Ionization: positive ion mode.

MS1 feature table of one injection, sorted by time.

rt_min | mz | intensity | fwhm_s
7.10 | 804.544 | 2.5e3 | 7
7.10 | 138.979 | 3.4e3 | 14
7.10 | 385.286 | 2.2e3 | 4
7.10 | 232.887 | 2.2e3 | 2
7.11 | 744.591 | 3.4e3 | 10
7.11 | 209.934 | 3.4e3 | 28
7.11 | 280.095 | 3.0e3 | 5
7.11 | 601.520 | 2.7e3 | 7
7.11 | 429.332 | 2.6e3 | 10
7.11 | 648.470 | 2.5e3 | 3
7.11 | 216.086 | 2.4e3 | 4
7.12 | 297.238 | 3.4e3 | 5
7.12 | 753.536 | 2.3e3 | 5
7.12 | 230.141 | 2.3e3 | 4
7.13 | 70.992 | 2.7e3 | 63
7.13 | 648.461 | 2.5e3 | 4
7.13 | 605.549 | 7.3e3 | 7
7.13 | 744.575 | 3.6e3 | 3
7.13 | 384.306 | 3.2e3 | 6
7.13 | 255.945 | 3.0e3 | 8
7.13 | 429.336 | 2.5e3 | 29
7.13 | 365.140 | 2.1e3 | 6
7.14 | 272.936 | 2.3e3 | 4
7.14 | 398.761 | 4.8e3 | 19
7.14 | 604.433 | 3.7e3 | 3
7.14 | 728.507 | 2.3e3 | 3
7.15 | 354.289 | 3.4e3 | 3
7.15 | 450.311 | 6.2e3 | 3
7.15 | 380.267 | 2.1e3 | 2
7.16 | 516.386 | 5.7e3 | 14
7.16 | 809.586 | 4.0e3 | 12
7.16 | 102.127 | 4.0e3 | 38
7.16 | 752.528 | 4.8e3 | 10
7.16 | 504.341 | 4.7e3 | 3
7.16 | 391.779 | 3.1e3 | 31
7.16 | 243.887 | 2.7e3 | 2
7.17 | 828.549 | 2.2e3 | 9
7.17 | 412.778 | 6.2e3 | 27
7.17 | 804.538 | 2.5e3 | 4
7.17 | 747.599 | 2.5e3 | 7
